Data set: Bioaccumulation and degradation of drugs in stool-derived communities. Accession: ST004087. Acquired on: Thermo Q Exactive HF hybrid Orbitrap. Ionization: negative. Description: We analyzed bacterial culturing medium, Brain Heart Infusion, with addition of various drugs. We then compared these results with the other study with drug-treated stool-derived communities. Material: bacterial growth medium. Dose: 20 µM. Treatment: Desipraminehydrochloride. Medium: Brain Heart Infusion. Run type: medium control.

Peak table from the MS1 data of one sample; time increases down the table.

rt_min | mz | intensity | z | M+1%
3.01 | 317.147 | 4.6e5 | 1 | 19
3.01 | 404.142 | 3.4e5 | - | -
3.01 | 660.809 | 2.7e5 | 2 | 59
3.01 | 521.739 | 2.4e5 | 2 | 56
3.01 | 304.526 | 2.4e5 | - | -
3.01 | 414.284 | 2.0e5 | - | -
3.01 | 610.060 | 1.8e5 | - | -
3.01 | 386.277 | 1.7e5 | - | -
3.01 | 487.252 | 1.4e5 | - | -
3.02 | 302.147 | 7.8e5 | 1 | 12
3.02 | 335.157 | 7.1e5 | 1 | 11
3.02 | 268.105 | 3.9e5 | - | -
3.02 | 303.167 | 3.0e5 | - | -
3.02 | 652.343 | 2.4e5 | 1 | 30
3.02 | 161.093 | 2.3e5 | - | -
3.02 | 361.045 | 2.3e5 | - | -
3.02 | 487.210 | 1.5e5 | 2 | 49
3.02 | 133.013 | 1.0e6 | - | -
3.02 | 269.089 | 7.0e5 | 1 | 10
3.02 | 324.529 | 4.7e5 | 2 | 23
3.02 | 359.169 | 2.0e5 | - | -
3.02 | 228.062 | 1.8e5 | - | -
3.02 | 513.124 | 1.6e5 | - | -
3.02 | 477.148 | 1.6e5 | - | -
3.02 | 650.066 | 1.5e5 | - | -
3.03 | 549.217 | 1.4e6 | 1 | 26
3.03 | 301.163 | 6.4e5 | 1 | 12
3.03 | 260.137 | 5.9e5 | 1 | 9
3.03 | 273.157 | 5.4e5 | 1 | 13
3.03 | 395.241 | 5.1e5 | 1 | 14
3.03 | 203.103 | 3.8e5 | - | -
3.03 | 87.008 | 3.6e5 | - | -
3.03 | 191.011 | 2.9e5 | - | -
3.03 | 616.296 | 1.5e5 | - | -
3.03 | 569.684 | 1.3e5 | 2 | 56
3.03 | 620.217 | 1.3e5 | - | -
3.04 | 288.132 | 4.4e5 | - | -
3.04 | 589.280 | 3.0e5 | 2 | 54
3.04 | 184.001 | 2.7e5 | - | -
3.04 | 287.147 | 2.0e5 | - | -
3.04 | 333.178 | 1.4e5 | - | -
3.04 | 402.200 | 8.2e5 | 1 | 16
3.04 | 259.141 | 8.0e5 | 1 | 8
3.04 | 333.060 | 7.0e5 | 1 | 9
3.04 | 361.173 | 4.1e5 | 1 | 13
3.04 | 405.127 | 1.7e5 | - | -
3.05 | 307.151 | 1.5e6 | 1 | 14
3.05 | 621.201 | 5.7e5 | 1 | 31
3.05 | 578.689 | 4.8e5 | 2 | 52
3.05 | 515.320 | 4.5e5 | 1 | 30
3.05 | 389.168 | 2.6e5 | - | -
3.05 | 360.189 | 2.4e5 | - | -
3.05 | 289.152 | 1.5e5 | - | -
3.05 | 854.778 | 1.3e5 | 2 | 52
3.05 | 372.262 | 1.3e5 | - | -
3.06 | 549.181 | 5.6e5 | 1 | 19
3.06 | 347.157 | 5.2e5 | 1 | 16
3.06 | 388.184 | 3.3e5 | - | -
3.06 | 375.152 | 2.5e5 | - | -
3.06 | 606.075 | 2.2e5 | - | -
3.06 | 564.180 | 1.9e5 | - | -
3.06 | 492.159 | 1.8e5 | - | -
3.06 | 338.066 | 1.7e5 | - | -
3.06 | 324.037 | 3.3e5 | 2 | 20
3.06 | 344.040 | 2.4e5 | 2 | 28
3.07 | 113.936 | 8.2e5 | - | -
3.07 | 195.859 | 2.5e5 | - | -
3.07 | 291.794 | 2.0e5 | - | -
3.08 | 210.904 | 1.3e6 | - | -
3.08 | 196.923 | 9.4e5 | - | -
3.08 | 97.959 | 3.6e5 | - | -
3.08 | 79.956 | 2.0e5 | - | -
3.08 | 158.978 | 1.0e6 | 1 | 15
3.08 | 282.157 | 5.9e5 | 1 | 12
3.08 | 288.987 | 4.2e5 | - | -
3.08 | 98.963 | 4.0e5 | - | -
3.08 | 196.885 | 2.6e5 | - | -
3.08 | 216.909 | 2.5e5 | - | -
3.09 | 259.022 | 5.3e5 | - | -
3.09 | 173.926 | 5.3e5 | - | -
3.09 | 191.029 | 3.4e5 | - | -
3.09 | 421.076 | 3.1e5 | 1 | 21
3.09 | 356.990 | 2.5e5 | - | -
3.09 | 191.032 | 1.4e5 | - | -
3.10 | 350.103 | 6.3e5 | - | -
3.10 | 191.067 | 6.1e5 | - | -
3.10 | 273.193 | 4.4e5 | 1 | 12
3.10 | 190.968 | 3.8e5 | - | -
3.10 | 301.199 | 2.8e5 | 1 | 17
3.10 | 458.030 | 1.5e5 | - | -
3.10 | 469.052 | 1.3e5 | - | -
3.11 | 618.672 | 2.8e5 | 2 | 45
3.11 | 457.539 | 2.6e5 | - | -
3.12 | 530.294 | 1.6e5 | 1 | 28
3.13 | 477.542 | 2.8e5 | 2 | 35
3.13 | 133.013 | 6.3e5 | - | -
3.13 | 457.047 | 1.3e5 | - | -
3.14 | 146.938 | 6.2e5 | - | -
3.14 | 112.936 | 5.5e5 | - | -
3.14 | 477.050 | 3.5e5 | 1 | 14
3.14 | 112.962 | 1.3e5 | - | -
3.15 | 111.008 | 1.3e6 | - | -
3.15 | 89.024 | 5.1e5 | - | -
3.15 | 87.008 | 3.2e5 | - | -
3.15 | 497.053 | 2.4e5 | 2 | 38
3.16 | 96.969 | 1.4e6 | - | -
3.16 | 116.928 | 8.2e5 | - | -
3.16 | 235.926 | 1.4e5 | - | -
3.16 | 190.972 | 6.7e5 | 1 | 7
3.17 | 146.938 | 6.8e5 | - | -
3.17 | 191.065 | 4.5e5 | - | -
3.18 | 87.008 | 3.2e5 | - | -
3.19 | 88.039 | 2.9e5 | - | -
3.20 | 191.069 | 6.7e5 | - | -
3.20 | 96.969 | 1.5e6 | - | -
3.20 | 173.104 | 1.5e5 | - | -
3.21 | 111.008 | 1.2e6 | - | -
3.22 | 187.941 | 2.7e5 | - | -
3.23 | 146.938 | 6.5e5 | - | -
3.23 | 96.969 | 1.5e6 | - | -
3.24 | 88.040 | 3.0e5 | - | -
3.24 | 232.931 | 1.5e5 | - | -
3.25 | 75.008 | 1.5e5 | - | -
3.25 | 116.928 | 1.1e6 | - | -
3.25 | 118.050 | 5.7e5 | - | -
3.28 | 231.932 | 1.3e6 | - | -
3.28 | 133.013 | 2.7e5 | - | -
3.28 | 174.956 | 1.5e6 | 1 | 4
3.29 | 116.928 | 1.1e6 | - | -
3.30 | 242.943 | 1.4e5 | - | -
3.31 | 68.995 | 7.4e5 | - | -
3.34 | 61.987 | 6.2e5 | - | -
3.34 | 289.937 | 2.1e5 | - | -
3.34 | 113.007 | 1.7e5 | - | -
3.35 | 116.928 | 1.2e6 | - | -
3.35 | 180.973 | 3.1e5 | - | -
3.36 | 112.962 | 1.7e5 | - | -
3.36 | 118.050 | 5.4e5 | - | -
3.36 | 190.971 | 2.8e5 | - | -
3.36 | 75.008 | 1.7e5 | - | -
3.39 | 96.969 | 1.3e6 | - | -
3.39 | 121.029 | 3.5e5 | - | -
3.39 | 191.069 | 2.6e5 | - | -
3.39 | 113.007 | 1.8e5 | - | -
3.41 | 96.969 | 1.2e6 | - | -
3.42 | 61.987 | 7.1e5 | - | -
3.42 | 190.970 | 2.3e5 | - | -
3.42 | 118.050 | 5.2e5 | - | -
3.42 | 273.942 | 1.8e5 | - | -
3.43 | 191.067 | 2.4e5 | - | -
3.46 | 118.050 | 5.4e5 | - | -
3.46 | 133.013 | 1.4e5 | - | -
3.46 | 96.969 | 1.2e6 | - | -
3.46 | 68.995 | 9.7e5 | - | -
3.47 | 89.024 | 5.5e5 | - | -
3.47 | 117.018 | 3.5e5 | - | -
3.47 | 113.007 | 1.9e5 | - | -
3.49 | 111.008 | 3.7e5 | - | -
3.51 | 100.933 | 1.4e6 | - | -
3.51 | 190.972 | 1.8e5 | - | -
3.51 | 290.945 | 1.5e5 | - | -
3.52 | 96.969 | 1.2e6 | - | -
3.52 | 191.069 | 1.4e5 | - | -
3.52 | 196.894 | 3.3e5 | - | -
3.52 | 312.927 | 1.3e5 | - | -
3.54 | 171.910 | 4.2e5 | - | -
3.57 | 89.024 | 4.2e5 | - | -
3.58 | 134.894 | 5.9e5 | - | -
3.58 | 118.050 | 5.7e5 | - | -
3.58 | 99.925 | 3.5e5 | - | -
3.58 | 88.040 | 2.6e5 | - | -
3.58 | 113.006 | 1.7e5 | - | -
3.59 | 144.923 | 1.1e6 | - | -
3.59 | 117.928 | 4.0e5 | - | -
3.59 | 114.933 | 1.8e5 | - | -
3.62 | 96.969 | 1.1e6 | - | -
3.62 | 61.987 | 8.6e5 | - | -
3.62 | 113.007 | 1.9e5 | - | -
3.62 | 100.933 | 1.5e6 | - | -
3.63 | 144.923 | 9.9e5 | 1 | 2
3.63 | 118.050 | 5.1e5 | - | -
3.63 | 119.034 | 2.5e5 | - | -
3.63 | 111.008 | 2.2e5 | - | -
3.64 | 113.006 | 1.5e5 | - | -
3.66 | 258.916 | 1.7e5 | - | -
3.66 | 115.920 | 1.4e6 | - | -
3.66 | 112.964 | 1.6e5 | - | -
3.67 | 100.933 | 1.4e6 | - | -
3.67 | 96.969 | 1.1e6 | - | -
3.67 | 164.956 | 3.2e5 | - | -
3.68 | 115.920 | 1.4e6 | - | -
3.68 | 299.919 | 2.0e5 | - | -
3.69 | 146.965 | 7.5e5 | - | -
3.70 | 197.963 | 5.7e5 | - | -
3.70 | 118.050 | 4.8e5 | - | -
3.73 | 118.050 | 4.8e5 | - | -
3.75 | 116.071 | 1.1e6 | - | -
3.75 | 96.969 | 9.6e5 | - | -
3.75 | 61.987 | 9.3e5 | - | -
3.78 | 115.920 | 1.4e6 | - | -
3.79 | 100.933 | 1.3e6 | - | -
